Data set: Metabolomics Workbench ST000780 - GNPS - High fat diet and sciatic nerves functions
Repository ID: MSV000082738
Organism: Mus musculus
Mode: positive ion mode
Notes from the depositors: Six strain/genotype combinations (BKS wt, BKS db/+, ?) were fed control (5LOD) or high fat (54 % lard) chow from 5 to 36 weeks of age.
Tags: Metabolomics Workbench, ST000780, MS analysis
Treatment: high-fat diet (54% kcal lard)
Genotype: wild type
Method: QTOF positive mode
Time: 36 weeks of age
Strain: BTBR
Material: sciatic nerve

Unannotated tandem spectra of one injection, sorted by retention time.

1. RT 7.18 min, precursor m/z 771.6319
strong (>30%): 771.6257 630.5468
medium (5-30%): 184.0729
weak (<5%): 754.6235 629.5488 574.5543 264.2673

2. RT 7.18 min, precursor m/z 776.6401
strong (>30%): 579.5215 392.2903 385.2735 184.0731
medium (5-30%): 758.6240 635.5343 597.5333 578.5184 340.2904 185.0761

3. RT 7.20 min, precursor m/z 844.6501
strong (>30%): 786.5968 659.5944
medium (5-30%): 184.0725

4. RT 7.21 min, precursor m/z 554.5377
strong (>30%): 536.5300 265.2726
medium (5-30%): 554.5408 518.5172 283.2832 266.2748 264.2689
weak (<5%): 534.5167 282.2785 253.2716

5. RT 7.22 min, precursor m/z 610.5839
strong (>30%): 610.5856 592.5651 264.2692 59.0634
medium (5-30%): 593.5057 575.4902 574.5562 562.5563 338.2774 252.2680

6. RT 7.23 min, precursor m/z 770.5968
strong (>30%): 770.5999 629.5483
medium (5-30%): 184.0740
weak (<5%): 752.6378 264.2716

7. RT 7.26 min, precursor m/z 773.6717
strong (>30%): 755.6184 593.5677 575.5573
medium (5-30%): 611.5790 592.5658 577.5736 574.5550 563.5591 265.2728 264.2694

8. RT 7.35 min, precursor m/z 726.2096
strong (>30%): 388.2628 339.2890
medium (5-30%): 683.5074 585.5300 585.5123 390.2753 337.2903 337.2686 335.2523 247.2430

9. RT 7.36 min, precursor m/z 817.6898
strong (>30%): 782.6410 759.6337
medium (5-30%): 817.6877 800.6506 730.5655 620.5852 602.5732 184.0734
weak (<5%): 619.5795 601.5714

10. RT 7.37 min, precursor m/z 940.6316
strong (>30%): 746.6029
medium (5-30%): 940.6324 808.6998 184.0732
weak (<5%): 906.6646

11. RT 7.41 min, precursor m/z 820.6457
strong (>30%): 762.5981
medium (5-30%): 635.5888 184.0736
weak (<5%): 802.6541

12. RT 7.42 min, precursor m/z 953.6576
strong (>30%): 759.6353
medium (5-30%): 953.6655 184.0732

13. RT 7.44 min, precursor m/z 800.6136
strong (>30%): 800.6238 782.6388 620.5885
medium (5-30%): 783.6489 765.6413 638.6035 619.5834 602.5756 263.2555 184.0728

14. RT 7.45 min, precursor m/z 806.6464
strong (>30%): 806.6429
medium (5-30%): 644.5923 626.5823 264.2677
weak (<5%): 748.6000 665.5756 628.5982 614.5786 262.2528 184.0729

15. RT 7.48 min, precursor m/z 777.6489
strong (>30%): 615.6002 614.5978 613.5927 597.5934 596.5884
medium (5-30%): 636.5396 595.5851 386.2786 385.2716 184.0730

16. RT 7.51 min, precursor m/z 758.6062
strong (>30%): 758.6091 740.6268 578.5822
medium (5-30%): 596.5944 577.5745 265.2705 264.2689 184.0728
weak (<5%): 560.5678 339.2882

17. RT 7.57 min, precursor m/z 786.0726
strong (>30%): 768.6302 184.0741
medium (5-30%): 767.6480 623.6138 606.5814 605.6026 588.5701 264.2678
weak (<5%): 783.6286 576.5704

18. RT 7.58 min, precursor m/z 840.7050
strong (>30%): 840.6929
medium (5-30%): 764.6375 602.5878 184.0755
weak (<5%): 822.7112 782.6494 655.5742 262.2545 185.0770 59.0636

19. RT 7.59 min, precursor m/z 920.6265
strong (>30%): 920.6332 822.7147 735.6255
medium (5-30%): 840.7352 660.6627
weak (<5%): 678.6823 642.6561 292.2983

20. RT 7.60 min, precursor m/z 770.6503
strong (>30%): 752.6354 590.5831 184.0726
medium (5-30%): 629.5469 608.5963 572.5718 278.2856 264.2676

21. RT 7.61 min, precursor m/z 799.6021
strong (>30%): 764.6376 184.0732
medium (5-30%): 788.6141 782.6491 781.6408 658.5767 602.5839 262.2519
weak (<5%): 799.5934 584.5750

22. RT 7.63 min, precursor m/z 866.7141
strong (>30%): 866.7152
medium (5-30%): 808.6581 790.6511 628.5999
weak (<5%): 681.5785 646.6128 610.5897 264.2691 262.0496 59.0626

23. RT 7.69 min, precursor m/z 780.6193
strong (>30%): 639.5686 417.3361 389.3045 364.2618
medium (5-30%): 762.5756 540.3427 392.2923 391.3199 390.2772
weak (<5%): 512.3121

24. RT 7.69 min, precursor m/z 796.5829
strong (>30%): 778.6527 616.6006
medium (5-30%): 655.5638 634.6120 598.5903 264.2691

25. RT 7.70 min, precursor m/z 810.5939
strong (>30%): 810.5978 648.6275 630.6158
medium (5-30%): 792.6603 751.5208 627.5318
weak (<5%): 612.6029 605.5472 284.2953 184.0742

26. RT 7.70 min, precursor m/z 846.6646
strong (>30%): 788.6122 661.6091
medium (5-30%): 829.6921 184.0745
weak (<5%): 667.6398

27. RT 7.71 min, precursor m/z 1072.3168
strong (>30%): 1072.3063
medium (5-30%): 1037.2843 503.1091 445.1178 429.0906 371.1018 355.0693
weak (<5%): 519.1332 341.0202 281.0507

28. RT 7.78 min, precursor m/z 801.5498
strong (>30%): 783.6472 621.5961 620.5951 603.5857
medium (5-30%): 639.6088 605.6015 602.5842 591.5879 265.2717 264.2683

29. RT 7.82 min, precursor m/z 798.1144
strong (>30%): 779.6547 617.6063
medium (5-30%): 780.6599 618.6092 616.6017 599.5975 263.2574 262.2533
weak (<5%): 635.6188 264.2665

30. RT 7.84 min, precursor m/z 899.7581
strong (>30%): 899.7574 782.6456 620.5947
medium (5-30%): 800.6542 714.6436 602.5844 264.2686
weak (<5%): 638.6083 604.5992 590.5881

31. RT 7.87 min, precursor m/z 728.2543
strong (>30%): 390.2771 339.2886
medium (5-30%): 710.5883 587.5356 462.2948
weak (<5%): 710.5460 337.2700

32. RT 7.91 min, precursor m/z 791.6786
strong (>30%): 791.6735
medium (5-30%): 606.5504 186.0782 185.0763 184.0731
weak (<5%): 787.6548 773.6628 605.5384 187.0814

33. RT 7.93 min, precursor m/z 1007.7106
strong (>30%): 813.6827
medium (5-30%): 1007.7085 184.0736

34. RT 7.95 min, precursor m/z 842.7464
strong (>30%): 766.6539 604.6013
medium (5-30%): 784.6617 622.6124 586.5908 264.2675 59.0630

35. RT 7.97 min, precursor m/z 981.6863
strong (>30%): 787.6657
medium (5-30%): 981.6926 184.0733

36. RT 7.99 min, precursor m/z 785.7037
strong (>30%): 767.6530 605.6034
medium (5-30%): 623.6152 604.6013 587.5941 265.2722 264.2686
weak (<5%): 589.6093 586.5909 575.5939

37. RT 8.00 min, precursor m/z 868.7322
strong (>30%): 868.7299 792.6695
medium (5-30%): 810.6741 630.6171
weak (<5%): 865.9449 648.6276 612.6022 264.2686 59.0631

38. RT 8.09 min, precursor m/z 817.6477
strong (>30%): 817.6564 184.0751
medium (5-30%): 799.6749 185.0780
weak (<5%): 815.0336 637.6257 636.6178 619.6131 186.0793 125.0013

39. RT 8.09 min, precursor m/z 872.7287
strong (>30%): 872.7273 814.6879 687.6276
medium (5-30%): 796.6680 184.0752
weak (<5%): 813.6843 634.6224

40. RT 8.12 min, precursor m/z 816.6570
strong (>30%): 816.6573 184.0716
medium (5-30%): 814.0498 798.6713 636.6217 185.0742
weak (<5%): 781.6710 654.6365 618.6078 124.9987

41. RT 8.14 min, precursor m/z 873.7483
strong (>30%): 815.6968 688.6283
medium (5-30%): 624.6263 184.0716
weak (<5%): 786.6808 689.6395 687.6232

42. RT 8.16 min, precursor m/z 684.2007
strong (>30%): 684.2007 429.0891
medium (5-30%): 355.0719 341.0177 221.0836
weak (<5%): 400.9818 281.0541 267.0009 207.0307 147.0672

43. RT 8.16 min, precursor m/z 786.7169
strong (>30%): 624.6273 606.6174
medium (5-30%): 284.2957
weak (<5%): 768.6670 588.6068 340.3589

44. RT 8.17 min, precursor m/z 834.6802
strong (>30%): 817.6931 655.6428 637.6311
medium (5-30%): 799.6782 654.6379 636.6309 184.0748
weak (<5%): 606.6172

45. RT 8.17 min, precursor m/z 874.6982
strong (>30%): 816.6486 689.6419
weak (<5%): 184.0743

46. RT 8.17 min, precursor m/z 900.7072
strong (>30%): 900.6979 842.6635 715.6583
medium (5-30%): 689.6400 184.0733

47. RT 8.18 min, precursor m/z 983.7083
strong (>30%): 789.6812
medium (5-30%): 983.7078 184.0738
weak (<5%): 789.5996

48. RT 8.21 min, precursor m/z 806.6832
strong (>30%): 806.6809
medium (5-30%): 626.6165 264.2690
weak (<5%): 780.6773 748.6210 644.6346 618.6115 600.6080 278.2833 184.0732

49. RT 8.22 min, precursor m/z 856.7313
strong (>30%): 856.7305
medium (5-30%): 838.7011 798.6788 780.6694 618.6172
weak (<5%): 676.6521 658.6360 600.6064 264.2690 59.0630

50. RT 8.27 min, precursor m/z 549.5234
strong (>30%): 476.4170 420.3552 149.0595
medium (5-30%): 532.4789 475.4106 419.3518 168.0735 167.0696 150.0631 107.0497

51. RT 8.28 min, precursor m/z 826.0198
strong (>30%): 807.6893 645.6364
medium (5-30%): 627.6244 263.2563 262.2521
weak (<5%): 663.6469 644.6334 264.2684

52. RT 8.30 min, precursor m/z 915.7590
strong (>30%): 915.7592 810.6787 648.6271
medium (5-30%): 828.6896 630.6155 264.2680
weak (<5%): 816.6414 666.6373 618.6249

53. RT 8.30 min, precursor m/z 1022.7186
strong (>30%): 1022.7201 195.0360
medium (5-30%): 828.6972 810.6786 648.6255
weak (<5%): 630.6194 116.9679

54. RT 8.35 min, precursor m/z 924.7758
strong (>30%): 924.7729 866.6605
medium (5-30%): 907.7612 871.7328 807.6812 739.6588 633.5059 577.5182 493.3916 184.0745

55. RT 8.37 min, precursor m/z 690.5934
strong (>30%): 673.5766 655.5642 417.3372 313.2731
medium (5-30%): 575.5035 550.6284 343.3004 341.3062
weak (<5%): 389.2989 342.3099

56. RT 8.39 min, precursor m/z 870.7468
strong (>30%): 870.7458 794.6868
medium (5-30%): 812.6967 632.6341 614.6225 264.2688 59.0628
weak (<5%): 867.9570 650.6437 184.0733

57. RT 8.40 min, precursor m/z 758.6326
strong (>30%): 617.5843 420.3238 367.3217 339.2906
medium (5-30%): 740.6034 462.2989 395.3524 392.2920 369.3363 335.3290

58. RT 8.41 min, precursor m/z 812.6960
strong (>30%): 794.6781 632.6266 614.6170
medium (5-30%): 812.6891 796.5285 650.6384 616.6344 602.6198 282.2785 264.2676

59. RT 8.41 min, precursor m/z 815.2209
strong (>30%): 796.6898 634.6385 184.0738
medium (5-30%): 797.6910 633.6349 632.6305 616.6287 266.2756 265.2722 264.2692

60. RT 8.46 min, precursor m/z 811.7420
strong (>30%): 794.6853 793.6722 649.6279 632.6317 631.6200 614.6205 264.2681 184.0724
medium (5-30%): 670.6192 420.3533

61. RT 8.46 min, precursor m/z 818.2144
strong (>30%): 184.0729
medium (5-30%): 186.0771 185.0758
weak (<5%): 799.6934 124.9992

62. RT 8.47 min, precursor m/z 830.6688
strong (>30%): 830.6772 668.6525 650.6425
medium (5-30%): 813.6998 812.6919 795.6904 633.6367 632.6324 184.0736
weak (<5%): 284.2954

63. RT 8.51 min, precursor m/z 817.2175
strong (>30%): 184.0723
medium (5-30%): 798.6917 654.6657 636.6534 185.0753
weak (<5%): 124.9990

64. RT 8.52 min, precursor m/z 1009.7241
strong (>30%): 815.6964
medium (5-30%): 1009.7271 184.0723

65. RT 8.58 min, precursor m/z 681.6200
strong (>30%): 576.5071 408.3191 407.3151 384.3189 383.3166
medium (5-30%): 575.5002 410.3334 409.3333 382.3009 59.0628

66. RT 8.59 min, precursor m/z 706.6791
strong (>30%): 706.6730 601.5145 573.4891 435.3427 409.3290 407.3140
medium (5-30%): 689.5723 263.2383 184.0720 59.0621

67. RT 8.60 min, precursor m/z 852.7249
strong (>30%): 711.6254
medium (5-30%): 834.7119 672.6669 603.5338 493.3868 425.3993
weak (<5%): 844.6799 817.6944 184.0726

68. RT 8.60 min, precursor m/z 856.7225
strong (>30%): 838.7107 694.6671 676.6581 658.6477 184.0732
medium (5-30%): 715.6475 646.6496 292.2998
weak (<5%): 660.6638

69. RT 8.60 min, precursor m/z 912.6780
strong (>30%): 912.6801
medium (5-30%): 854.6824 852.6617 825.5625 795.6829 492.3725
weak (<5%): 813.7200 813.6923 633.6232 543.3044

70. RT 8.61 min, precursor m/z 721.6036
strong (>30%): 721.6042 606.5518
medium (5-30%): 661.5131 580.5303 184.0743 59.0637
weak (<5%): 704.5165 703.6821 606.5864 604.5817

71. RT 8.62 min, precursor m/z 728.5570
strong (>30%): 728.5529 339.2887
medium (5-30%): 710.5753 587.5410 390.2737
weak (<5%): 710.6106 548.5328 462.2982 337.2939 305.2747

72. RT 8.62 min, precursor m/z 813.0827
strong (>30%): 794.6836 632.6318 264.2689
medium (5-30%): 795.6856 650.6420 614.6219 184.0739
weak (<5%): 633.6378 616.6388 282.2787

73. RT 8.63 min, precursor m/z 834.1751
strong (>30%): 834.1757
medium (5-30%): 818.7137 816.7156 654.6653 636.6530 636.5977 184.0733
weak (<5%): 653.6486 635.6569 398.3727

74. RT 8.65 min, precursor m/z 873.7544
strong (>30%): 856.7192 838.7086 815.6959 676.6570
medium (5-30%): 694.6672 688.6271 658.6478 292.3001 184.0741
weak (<5%): 646.6455

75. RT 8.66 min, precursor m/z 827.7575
strong (>30%): 809.6998 647.6501
medium (5-30%): 665.6599 646.6464 629.6411 265.2723 264.2686
weak (<5%): 628.6365

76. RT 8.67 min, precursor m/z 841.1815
strong (>30%): 841.1785 837.6782 815.6946 184.0736
medium (5-30%): 807.5844 781.6223 778.6030 678.6678 660.6569 657.6302

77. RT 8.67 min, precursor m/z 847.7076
strong (>30%): 662.6146 185.0764 184.0734
medium (5-30%): 844.9692 830.7054 789.6207 668.6498 661.6081 186.0779

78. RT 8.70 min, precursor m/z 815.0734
strong (>30%): 652.6599 634.6487 184.0739
medium (5-30%): 796.6932 653.6621
weak (<5%): 797.6848 616.6339 368.3910 284.2953

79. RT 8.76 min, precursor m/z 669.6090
strong (>30%): 669.5995 651.6440
medium (5-30%): 651.6750 550.4915 549.4818 424.3481 396.3190 395.3141 370.3054 59.0631

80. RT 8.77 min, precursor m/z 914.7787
strong (>30%): 914.7711 856.6770
medium (5-30%): 854.5955 838.7118 815.7032 811.5560
weak (<5%): 827.5744 641.4486 467.3742 184.0742

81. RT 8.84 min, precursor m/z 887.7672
strong (>30%): 870.7305 852.7197 829.7108
medium (5-30%): 690.6695 672.6602 600.5073 590.4822 574.4864 184.0740
weak (<5%): 616.4924

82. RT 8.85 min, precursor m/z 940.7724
strong (>30%): 940.7711
medium (5-30%): 841.7299 823.7206 763.5981 591.4921 575.4995 507.3660 491.3724 483.3671 467.3711

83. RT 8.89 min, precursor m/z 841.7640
strong (>30%): 823.7187 661.6670
medium (5-30%): 679.6760 660.6636 643.6566 265.2712 264.2683 184.0726
weak (<5%): 647.5559 217.0161

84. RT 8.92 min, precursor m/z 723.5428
strong (>30%): 723.5420 663.5218
medium (5-30%): 323.2249
weak (<5%): 706.4979 607.4976 603.5057 397.2588 379.2518 341.2383 59.0631

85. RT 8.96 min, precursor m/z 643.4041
strong (>30%): 608.5649 342.3079 341.3042
medium (5-30%): 626.5782 610.3754 610.1835 609.6028 607.5632
weak (<5%): 610.5596 609.9733

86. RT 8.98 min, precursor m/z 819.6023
strong (>30%): 195.0361
medium (5-30%): 634.5848 185.0770 184.0733
weak (<5%): 761.5854 116.9681

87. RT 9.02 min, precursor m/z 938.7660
strong (>30%): 938.7632 920.7869 591.4966
medium (5-30%): 523.3599 507.3681 505.3509 467.3711
weak (<5%): 763.6087 761.5931 483.3656

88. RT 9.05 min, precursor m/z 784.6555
strong (>30%): 784.6441 766.6533 604.6005
medium (5-30%): 724.5443 664.5235 622.6102 586.5925 264.2692 184.0719
weak (<5%): 725.4957

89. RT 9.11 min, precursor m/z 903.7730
strong (>30%): 845.6785
medium (5-30%): 868.7485 844.6726 718.6761 184.0729
weak (<5%): 886.7518

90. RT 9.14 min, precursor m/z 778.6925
strong (>30%): 743.6211 663.6140
medium (5-30%): 761.6272 720.5682 637.5491 605.5499 473.3270 461.2878 221.0493 100.1134

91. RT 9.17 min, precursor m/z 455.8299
strong (>30%): 321.2105
medium (5-30%): 455.8336 407.3207 339.2209
weak (<5%): 163.0154

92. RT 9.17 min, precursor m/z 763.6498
strong (>30%): 763.6478 184.0744
medium (5-30%): 746.5711 648.6240 339.2912 310.3091 185.0769 59.0631
weak (<5%): 728.5615 576.4946

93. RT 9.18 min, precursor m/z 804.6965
strong (>30%): 689.6428
medium (5-30%): 184.0731
weak (<5%): 746.6052 663.6183

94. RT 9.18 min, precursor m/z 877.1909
strong (>30%): 877.1915 873.7047 872.7032 859.6981 858.6922 691.6503 184.0736
medium (5-30%): 692.6530 689.6445 185.0774

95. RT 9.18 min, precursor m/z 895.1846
strong (>30%): 895.1923 836.6167 835.6141 712.6219 711.6229
medium (5-30%): 873.7128 690.6437 689.6414 146.9815
weak (<5%): 184.0727

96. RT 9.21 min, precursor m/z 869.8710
strong (>30%): 866.6582 851.7508 844.6766 184.0732
medium (5-30%): 867.6616 865.7105 843.7262 810.6030 689.6979 686.6110

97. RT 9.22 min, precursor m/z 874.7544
strong (>30%): 689.6425 185.0764 184.0735
medium (5-30%): 871.9102 186.0780
weak (<5%): 125.0002

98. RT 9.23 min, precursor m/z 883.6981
strong (>30%): 872.7089
medium (5-30%): 883.6973 835.6173 711.6256 184.0734
weak (<5%): 873.7121

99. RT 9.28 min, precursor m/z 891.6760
strong (>30%): 891.6852 856.7441
medium (5-30%): 874.7544 602.5206 601.5196 600.5056 576.5048 575.5020 574.4902 573.4866

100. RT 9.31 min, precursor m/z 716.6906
strong (>30%): 716.6884 59.0629
weak (<5%): 601.5132 339.2885
